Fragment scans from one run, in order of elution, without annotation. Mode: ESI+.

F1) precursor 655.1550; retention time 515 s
177.0545 100
317.0642 19
339.1078 18
178.0526 10
321.0981 6
207.0569 6
318.0642 5
340.0972 3

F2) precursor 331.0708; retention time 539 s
270.0511 100
298.0481 70
316.0583 68
242.0548 31
95.0866 30
83.0847 23
315.0497 17
317.0699 17
93.0721 16
191.1059 16
287.0516 15
109.0983 15
165.0554 14
69.0682 14

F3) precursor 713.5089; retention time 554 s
303.2299 100
321.2434 67
304.2331 32
322.2495 14
339.2473 14
285.2223 10
340.2762 4
234.1580 4
257.2442 4
286.2240 3
337.2454 3
293.2415 3
305.2110 3

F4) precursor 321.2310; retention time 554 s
95.0855 100
109.1015 85
121.1019 68
133.1007 59
107.0865 59
137.0942 58
161.1318 56
303.2346 49
93.0706 48
149.0953 45
135.1171 41
119.0845 41
81.0685 40
147.1136 40

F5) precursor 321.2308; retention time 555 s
121.1011 100
95.0845 98
107.0854 94
109.0997 69
81.0697 64
133.0992 64
135.1167 63
137.0941 59
93.0706 58
123.1169 56
147.1148 55
119.0845 54
149.0950 52
161.1332 50

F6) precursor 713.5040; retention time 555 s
303.2328 100
321.2416 82
322.2424 20
304.2354 19
339.2522 14
285.2212 7
257.2235 4
340.2474 3

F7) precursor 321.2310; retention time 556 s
121.1001 100
95.0858 96
109.1007 89
107.0859 86
161.1311 71
147.1169 58
135.1164 57
137.0972 55
303.2368 54
149.0952 50
133.1003 49
81.0700 48
151.1128 48
105.0703 47

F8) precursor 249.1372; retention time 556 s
175.0743 100
119.0848 76
147.0800 70
105.0701 67
91.0534 66
143.0838 54
93.0698 50
165.0930 41
157.1006 40
149.0598 35
79.0533 33
185.1327 32
107.0846 30
171.0790 27

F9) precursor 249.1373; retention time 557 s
175.0760 100
119.0849 78
147.0815 57
91.0540 55
93.0689 54
143.0875 53
105.0690 53
107.0846 43
165.0915 38
203.1416 34
79.0546 32
129.0675 31
149.0603 27
171.0813 25

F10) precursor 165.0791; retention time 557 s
91.0549 100
147.0796 54
119.0859 43
77.0379 25
117.0679 22
105.0708 22
93.0691 14
79.0530 13
103.0557 12
104.0624 7
95.0486 6
123.0816 6
132.0566 6
106.0710 5

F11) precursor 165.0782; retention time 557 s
91.0539 100
119.0845 43
147.0794 34
77.0385 21
103.0535 20
117.0691 19
105.0706 17
79.0544 16
104.0600 12
93.0669 11
92.0573 11
95.0612 6
115.0564 6
65.0407 5

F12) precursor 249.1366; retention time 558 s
147.0795 100
119.0850 85
175.0742 79
91.0535 68
165.0903 67
105.0696 65
143.0850 55
93.0693 49
107.0840 45
149.0587 41
171.0832 39
81.0694 31
131.0856 29
79.0542 27

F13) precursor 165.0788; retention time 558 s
91.0544 100
119.0845 53
147.0802 47
105.0689 28
117.0705 25
77.0394 24
93.0735 15
79.0530 12
104.0629 10
149.0574 9
103.0544 8
115.0549 7
123.0746 7
67.0548 7

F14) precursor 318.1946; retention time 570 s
98.0593 100
215.1433 82
187.1462 77
107.0854 62
86.0606 47
145.1002 46
173.0927 44
131.0846 40
93.0712 38
197.1322 35
136.0750 33
161.1324 31
95.0850 30
164.0707 30

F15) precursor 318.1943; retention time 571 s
215.1416 100
107.0846 86
98.0602 85
187.1484 55
86.0590 54
93.0696 49
145.0997 48
164.0711 44
131.0841 41
119.0847 41
135.1160 40
149.1306 38
81.0691 38
173.0940 36

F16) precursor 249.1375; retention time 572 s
93.0692 100
107.0863 75
135.1164 66
91.0544 26
105.0703 21
119.0843 15
143.0857 12
81.0697 11
77.0376 10
94.0736 10
79.0544 10
95.0864 9
108.0882 9
117.0682 7

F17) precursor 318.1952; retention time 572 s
215.1421 100
98.0600 93
107.0842 77
187.1487 52
136.0765 47
86.0594 47
131.0845 45
93.0707 42
145.1016 39
173.0937 39
149.1319 37
95.0847 35
105.0696 30
164.0697 29

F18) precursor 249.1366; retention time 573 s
107.0856 100
93.0695 84
135.1168 60
91.0541 30
119.0855 26
105.0700 18
79.0542 17
159.1134 10
77.0377 10
133.0992 9
117.0714 9
81.0686 8
121.0983 8
67.0546 8

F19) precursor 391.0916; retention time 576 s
376.0773 100
375.0740 43
361.0679 28
358.0720 26
330.0718 21
119.0804 17
280.1372 16
377.0803 15
315.0649 15
358.2397 13

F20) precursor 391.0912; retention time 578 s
376.0786 100
375.0689 30
361.0555 29
377.0761 24
330.0724 18
358.0698 17
302.0732 7
362.0591 7
359.0815 5
287.0505 5
346.0684 5
378.0881 5
331.0880 5
315.0521 5

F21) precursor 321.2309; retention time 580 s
95.0860 100
161.1321 58
121.1014 56
109.1008 51
107.0847 47
135.1171 41
123.1173 35
81.0692 35
149.1317 35
303.2344 34
137.0981 29
151.1105 28
133.1030 28
147.1183 25

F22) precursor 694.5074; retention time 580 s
321.2403 100
322.2472 24
356.2830 17
339.2501 13
303.2299 8
357.2838 6
319.2316 6

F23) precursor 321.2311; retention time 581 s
95.0848 100
121.1006 83
107.0853 78
161.1328 78
303.2318 71
81.0679 64
109.1002 57
135.1176 55
123.1150 55
119.0839 54
137.0947 51
93.0691 49
149.1302 46
147.1171 45

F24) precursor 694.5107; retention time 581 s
321.2410 100
322.2462 22
339.2534 18
356.2801 15
303.2279 11
357.2766 6
323.2447 4
319.2230 4

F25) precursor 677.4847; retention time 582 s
321.2403 100
303.2302 36
322.2433 21
285.2170 9
304.2368 6
301.2221 3
319.2209 3
286.2155 3

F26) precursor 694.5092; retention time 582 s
321.2418 100
322.2427 25
356.2824 12
339.2528 11
303.2299 9
319.2269 3

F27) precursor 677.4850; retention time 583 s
321.2416 100
303.2313 28
322.2426 18
304.2365 7
285.2180 5
301.2131 4

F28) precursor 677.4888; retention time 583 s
321.2421 100
303.2356 26
322.2434 21
285.2210 4
304.2402 4
321.3903 3
323.2643 3
149.1384 3

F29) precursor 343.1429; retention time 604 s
244.0713 100
231.0649 47
95.0853 35
243.0633 24
325.1433 20
245.0705 17
232.0652 7
326.1458 6
231.1644 6
93.0686 5
283.0858 5
257.0768 4
307.2211 4
269.0819 4

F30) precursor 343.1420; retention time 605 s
244.0736 100
231.0651 52
95.0850 37
243.0648 32
325.1405 31
245.0818 21
326.1500 11
279.1384 10
109.1018 8
327.1849 6
232.0634 5
215.0645 5
269.0823 5
216.0753 5

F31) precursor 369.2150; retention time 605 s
123.1165 100
107.0863 74
151.1148 40
169.1234 27
124.1211 21
109.1022 15
81.0689 15
279.1705 14
273.1848 14
297.1849 11
211.1466 11
173.1276 10
165.1250 9
161.1362 9

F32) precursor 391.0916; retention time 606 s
376.0805 100
361.0534 39
377.0842 29
375.0631 23
358.0609 13
109.1114 10
259.0928 9
305.0587 8
226.0859 7

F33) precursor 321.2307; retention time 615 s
95.0847 100
121.1010 91
93.0693 88
81.0690 76
107.0854 70
109.1008 64
133.1001 56
147.1163 54
161.1322 52
123.1150 47
105.0691 45
145.1009 45
159.1155 44
119.0859 43

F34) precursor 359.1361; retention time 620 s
346.0680 100
328.0585 76
345.0583 75
231.0647 48
95.0858 44
331.0444 42
303.0478 30
297.0355 27
329.0682 16
325.1327 14
347.1236 12
297.0782 12
311.0610 12
307.1241 11

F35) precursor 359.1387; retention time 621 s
346.0677 100
231.0638 85
328.0551 79
345.0622 69
95.0842 49
331.0433 45
303.0492 38
297.0426 22
245.0755 19
329.0658 18
303.0901 17
325.1366 15
331.0989 15
304.0545 12

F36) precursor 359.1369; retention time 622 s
231.0647 100
346.0668 72
95.0853 66
331.0437 38
328.0578 36
345.0564 29
325.1380 25
297.0389 21
96.0871 11
327.1192 9
303.0480 9
329.0606 9
255.0686 8
268.1606 8

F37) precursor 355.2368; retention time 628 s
95.0853 100
107.0856 99
109.0994 85
175.1500 80
121.1006 80
81.0697 76
301.2147 75
147.1169 69
93.0696 67
133.1019 60
135.1152 60
119.0855 58
255.2129 58
123.1163 55

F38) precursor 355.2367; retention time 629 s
107.0854 100
95.0856 75
121.0997 59
109.1011 58
175.1471 57
135.1157 53
81.0691 52
149.1313 51
133.1007 50
93.0694 50
301.2146 48
147.1161 48
255.2104 47
119.0852 46

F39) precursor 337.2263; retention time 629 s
95.0858 100
107.0852 80
121.0997 66
109.1008 56
81.0698 52
123.1164 49
93.0696 48
135.1159 46
119.0851 44
149.1328 43
105.0701 39
255.2124 39
133.0993 36
301.2178 35

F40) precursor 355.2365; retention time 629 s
107.0857 100
95.0855 97
135.1168 80
175.1495 74
109.1012 71
121.1001 64
93.0697 62
301.2146 62
149.1309 61
119.0852 60
81.0703 59
123.1149 57
147.1147 56
255.2111 51

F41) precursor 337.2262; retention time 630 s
107.0837 100
95.0849 85
93.0692 68
121.0999 65
109.1018 59
135.1155 59
123.1156 55
133.0995 54
149.1311 53
81.0692 52
147.1165 51
119.0852 42
175.1486 40
145.1003 38

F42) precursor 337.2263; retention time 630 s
107.0850 100
95.0860 95
109.0997 86
121.1021 77
175.1470 77
93.0692 68
133.0998 68
147.1176 65
81.0701 64
119.0874 62
135.1152 52
111.0789 49
161.1322 45
145.1029 45

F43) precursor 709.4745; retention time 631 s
319.2263 100
337.2377 51
355.2463 36
301.2149 28
320.2277 20
338.2399 9
356.2500 7
273.2200 6
302.2187 4

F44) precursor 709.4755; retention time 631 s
319.2269 100
337.2362 53
355.2469 38
301.2153 28
320.2288 19
338.2415 11
356.2505 8
302.2219 5
273.2210 5
255.2065 4
321.2323 3
283.2015 3

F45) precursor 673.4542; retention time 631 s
319.2262 100
301.2144 37
337.2371 23
320.2308 21
355.2512 17
273.2195 8
338.2427 8
302.2185 7
255.2122 6
283.2021 5
356.2477 4
257.2271 4
321.2332 4
303.2318 3

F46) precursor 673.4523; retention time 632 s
319.2267 100
301.2156 40
337.2342 30
320.2287 25
355.2516 13
302.2206 10
283.2007 8
273.2218 6
338.2394 5
255.2115 5
321.2334 3
303.2267 3
356.2580 3

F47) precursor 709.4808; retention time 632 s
319.2269 100
337.2360 54
355.2486 50
301.2139 26
320.2272 21
338.2417 13
356.2511 8
302.2178 7
273.2210 7
357.2491 3

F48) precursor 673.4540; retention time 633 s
319.2272 100
301.2156 48
337.2370 31
320.2290 17
355.2505 14
302.2177 13
273.2213 9
338.2379 8
255.2053 7
121.0975 5
321.2299 5
283.2052 4
356.2491 4
275.2346 3

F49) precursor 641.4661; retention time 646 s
303.2296 100
304.2386 26
149.1321 22
257.2271 18
285.2238 15
109.1003 13
95.0857 12
121.1017 11
247.1696 10
163.1473 9
123.1138 9
207.1411 9
193.1227 8
179.1065 6

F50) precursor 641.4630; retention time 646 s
303.2320 100
304.2357 27
149.1302 23
109.0999 18
121.1006 16
257.2215 15
247.1683 13
95.0853 11
193.1229 10
163.1481 9
179.1077 8
285.2194 8
135.1166 7
81.0695 7

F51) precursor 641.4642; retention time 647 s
303.2310 100
149.1320 48
304.2381 25
135.1159 22
247.1681 19
257.2254 17
285.2142 17
109.1001 17
95.0833 16
121.0996 16
177.1618 12
163.1502 12
193.1270 10
123.1146 9

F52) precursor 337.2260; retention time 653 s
107.0847 100
81.0699 82
95.0847 82
93.0702 71
119.0854 70
121.1013 65
109.1011 57
135.1169 53
133.1013 50
137.0949 50
199.1463 45
105.0680 44
159.1166 43
147.1147 39

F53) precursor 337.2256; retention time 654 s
81.0692 100
107.0848 98
121.1009 97
93.0693 87
95.0851 71
135.1147 63
119.0847 61
137.0954 58
109.1009 47
145.0994 46
105.0694 44
133.1008 44
159.1171 42
147.1164 39

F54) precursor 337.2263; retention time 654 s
95.0853 100
107.0855 99
81.0696 95
121.1019 94
119.0853 93
135.1152 93
93.0699 89
109.1005 89
137.0961 80
133.1017 69
159.1168 68
145.1001 66
161.1329 45
123.1172 44

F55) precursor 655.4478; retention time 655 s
319.2271 100
301.2171 66
320.2318 28
283.2015 26
337.2355 16
302.2126 13
273.2259 10
199.1445 9
255.2103 9
321.2327 8
159.1162 8
265.1889 7
191.1530 6
285.2305 6

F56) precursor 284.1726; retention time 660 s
167.0709 100
125.0581 71
119.0857 14
121.0668 11
168.0730 9
85.0642 9
169.0875 8
79.0544 8
107.0510 8
165.0878 6
145.1039 6
147.0782 6
93.0668 6
150.0625 6

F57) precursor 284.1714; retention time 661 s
167.0690 100
125.0591 39
79.0540 15
85.0598 8
168.0740 8
119.0820 8
121.0655 7
149.0619 6
97.0663 6
81.0691 6
185.1467 5
95.0877 5
107.0487 4
91.0561 4

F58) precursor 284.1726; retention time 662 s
167.0689 100
125.0583 63
121.0633 16
168.0720 12
85.0642 11
119.0838 11
149.0581 8
79.0535 7
107.0506 5
199.1503 5
161.0959 5
67.0556 5
126.0608 5
165.0899 4

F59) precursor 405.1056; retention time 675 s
390.0910 100
375.0663 51
344.0822 45
372.0908 23
376.0944 17
391.0872 15
403.1104 12
320.1664 11

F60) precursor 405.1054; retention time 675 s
390.0946 100
375.0699 54
344.0890 44
372.0808 37
389.0939 23
348.1092 22
360.0856 22
391.0919 22
372.1334 18
374.0798 14
359.0666 12
375.1450 12
191.0345 12
345.1080 11

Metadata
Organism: Eremophila freelingii
Acquired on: micrOTOF-Q II
Phylogenetic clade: h11
Material: leaf extract
Setting: eremean
Project: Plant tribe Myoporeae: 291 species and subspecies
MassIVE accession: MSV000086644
